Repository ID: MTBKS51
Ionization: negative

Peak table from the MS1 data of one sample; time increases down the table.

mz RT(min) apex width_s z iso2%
501.155 5.53 2.3e1 6 - -
745.263 5.53 6.1e0 5 - -
223.055 5.54 2.9e1 5 - -
537.304 5.54 1.0e1 4 - -
174.871 5.54 4.1e0 6 - -
535.307 5.55 4.3e1 8 - -
758.230 5.55 2.2e1 3 - -
419.133 5.55 1.6e1 3 - -
575.278 5.55 3.0e0 3 - -
677.127 5.58 5.3e1 8 - -
543.163 5.58 1.9e1 3 - -
146.936 5.58 1.9e1 7 - -
536.305 5.58 9.3e0 3 - -
957.327 5.58 6.1e0 3 - -
757.212 5.59 3.7e1 6 - -
125.873 5.59 1.4e1 2 - -
173.866 5.59 8.1e0 6 - -
623.380 5.60 5.1e0 6 - -
125.920 5.60 5.1e0 4 - -
121.030 5.60 4.1e0 6 - -
134.984 5.61 1.3e1 8 - -
206.972 5.62 1.4e1 4 - -
765.386 5.63 5.1e0 6 - -
739.161 5.63 4.1e0 4 - -
579.324 5.64 6.1e0 4 - -
517.297 5.64 6.0e0 3 - -
523.341 5.65 2.9e1 7 - -
805.239 5.65 6.1e0 6 - -
164.042 5.65 3.0e0 5 - -
225.112 5.66 5.0e1 6 - -
486.083 5.66 1.9e1 3 - -
146.939 5.67 1.9e1 3 - -
145.928 5.67 9.1e0 8 - -
190.924 5.67 8.1e0 3 - -
745.250 5.67 2.0e1 4 - -
162.836 5.68 7.1e0 7 - -
174.861 5.68 3.2e0 5 - -
133.010 5.69 1.1e1 7 - -
206.968 5.69 1.0e1 4 - -
127.871 5.69 1.0e1 5 - -
172.851 5.70 7.1e0 3 - -
161.045 5.70 4.1e0 2 - -
100.928 5.71 9.1e0 8 - -
492.100 5.72 3.2e1 5 - -
801.258 5.72 4.1e0 4 - -
589.274 5.72 4.1e0 5 - -
601.260 5.73 4.6e1 6 - -
664.266 5.73 2.7e1 3 - -
125.870 5.73 9.1e0 4 - -
640.065 5.73 8.1e0 4 - -
224.063 5.73 5.1e0 4 - -
508.090 5.73 4.1e1 5 - -
787.248 5.73 1.7e1 3 - -
115.919 5.73 1.7e1 14 - -
544.174 5.73 1.5e1 5 - -
733.098 5.73 8.1e0 5 - -
693.087 5.74 2.5e1 4 - -
115.916 5.74 1.8e1 5 - -
708.097 5.74 1.8e1 5 - -
695.108 5.74 1.6e1 5 - -
725.101 5.74 4.1e0 4 - -
594.162 5.75 3.1e1 3 - -
775.296 5.75 2.3e1 3 - -
590.153 5.75 1.9e1 3 - -
811.257 5.75 7.1e0 5 - -
690.064 5.76 1.7e1 4 - -
134.986 5.76 1.2e1 8 - -
681.073 5.77 1.5e1 5 - -
118.988 5.77 7.9e0 5 - -
613.143 5.78 2.1e1 6 - -
732.093 5.78 1.5e1 5 - -
891.229 5.78 7.1e0 4 - -
174.880 5.79 1.1e1 3 - -
633.248 5.79 6.1e0 5 - -
206.966 5.80 1.1e1 4 - -
178.975 5.81 1.0e1 6 - -
559.310 5.84 5.1e0 2 - -
134.990 5.84 1.0e1 6 - -
521.044 5.84 7.1e0 4 - -
796.284 5.84 6.1e0 6 - -
619.314 5.85 1.1e1 3 - -
809.289 5.85 5.1e0 3 - -
162.984 5.86 1.1e1 3 - -
127.871 5.86 1.0e1 8 - -
523.336 5.88 3.2e1 7 - -
178.980 5.88 9.1e0 4 - -
150.914 5.88 4.1e0 5 - -
683.173 5.89 9.1e0 4 - -
117.927 5.89 9.1e0 7 - -
521.320 5.90 3.8e1 6 - -
183.014 5.90 1.7e1 2 - -
851.298 5.91 1.9e1 3 - -
522.335 5.92 1.7e1 5 - -
178.971 5.92 1.0e1 6 - -
677.134 5.93 3.3e1 5 - -
162.836 5.93 6.1e0 3 - -
102.946 5.94 2.0e1 18 - -
100.930 5.94 9.9e0 4 - -
174.878 5.94 7.1e0 5 - -
663.294 5.95 4.1e0 4 - -
959.317 5.95 9.1e0 6 - -
125.872 5.96 1.4e1 6 - -
103.917 5.96 1.3e1 6 - -
959.264 5.96 8.1e0 5 - -
430.112 5.97 2.7e1 7 - -
757.242 5.97 1.0e1 4 - -
133.011 5.97 9.4e0 4 - -
835.314 5.98 2.6e1 7 - -
545.025 5.99 1.6e1 6 - -
547.044 6.00 3.9e1 3 - -
578.017 6.00 2.7e1 6 - -
1022.115 6.00 1.2e1 5 - -
521.326 6.00 5.0e1 9 - -
953.213 6.00 3.7e1 5 - -
532.021 6.00 2.6e1 4 - -
969.221 6.00 2.0e1 3 - -
955.223 6.00 1.7e1 6 - -
580.016 6.00 1.0e1 4 - -
115.919 6.01 2.1e1 8 - -
564.988 6.01 1.7e1 7 - -
589.256 6.02 1.8e1 7 - -
371.113 6.03 5.3e1 5 - -
529.014 6.03 3.0e1 6 - -
586.033 6.03 2.9e1 4 - -
969.205 6.03 2.0e1 3 - -
1017.140 6.03 9.1e0 3 - -
487.120 6.04 3.9e1 6 - -
587.025 6.04 1.8e1 7 - -
223.052 6.04 1.5e1 7 - -
162.978 6.04 1.2e1 7 - -
496.092 6.05 3.2e1 8 - -
430.118 6.05 3.0e1 3 - -
152.899 6.05 1.2e1 3 - -
178.975 6.05 1.2e1 11 - -
853.329 6.05 1.1e1 4 - -
550.038 6.05 6.2e0 4 - -
574.247 6.05 6.1e0 5 - -
592.006 6.05 1.7e1 8 - -
522.326 6.05 1.4e1 10 - -
221.117 6.05 1.2e1 5 - -
677.129 6.08 2.7e1 14 - -
127.868 6.08 1.2e1 11 - -
805.315 6.08 1.0e1 6 - -
118.992 6.08 9.5e0 3 - -
777.316 6.08 7.0e0 4 - -
145.925 6.09 8.1e0 5 - -
585.213 6.11 2.6e1 8 - -
173.870 6.11 1.1e1 5 - -
619.315 6.11 2.3e1 4 - -
520.316 6.11 1.1e1 3 - -
662.070 6.11 3.0e0 4 - -
519.305 6.12 3.1e1 4 - -
563.345 6.12 1.0e1 3 - -
939.365 6.12 5.7e0 5 - -
225.107 6.13 1.6e1 5 - -
572.231 6.13 7.1e0 3 - -
693.111 6.14 7.1e0 6 - -
519.315 6.15 2.6e1 8 - -
429.172 6.15 1.6e1 5 - -
633.253 6.15 7.1e0 4 - -
206.973 6.16 1.2e1 5 - -
522.319 6.16 8.1e0 6 - -
690.075 6.16 2.7e1 8 - -
789.242 6.17 4.4e1 3 - -
134.986 6.18 1.5e1 4 - -
100.932 6.18 1.5e1 4 - -
389.112 6.19 1.3e1 3 - -
691.084 6.21 1.2e1 4 - -
160.836 6.21 9.1e0 5 - -
125.874 6.22 2.1e1 7 - -
607.340 6.22 1.3e1 3 - -
888.181 6.22 9.1e0 7 - -
523.345 6.22 1.9e1 7 - -
552.176 6.23 1.9e1 5 - -
821.290 6.23 1.1e1 6 - -
341.093 6.24 5.1e0 3 - -
853.375 6.24 4.4e0 4 - -
103.919 6.25 1.4e1 28 - -
114.935 6.25 8.0e0 6 - -
101.937 6.25 4.1e0 3 - -
161.854 6.25 4.1e0 4 - -
102.949 6.26 2.0e1 7 - -
521.320 6.27 2.7e1 10 - -
115.918 6.27 1.7e1 6 - -
563.340 6.27 1.1e1 7 - -
663.243 6.27 9.1e0 10 - -
572.224 6.27 7.1e0 5 - -
667.388 6.28 7.1e0 3 - -
691.083 6.28 1.9e1 3 - -
629.152 6.28 7.1e0 5 - -
170.827 6.28 6.1e0 5 - -
162.978 6.29 1.6e1 2 - -
134.988 6.29 1.0e1 6 - -
494.094 6.29 5.1e0 4 - -
168.844 6.29 4.1e0 6 - -
573.209 6.30 9.2e0 4 - -
615.240 6.30 7.1e0 3 - -
127.867 6.32 1.3e1 5 - -
122.891 6.32 7.1e0 8 - -
679.116 6.32 7.1e0 3 - -
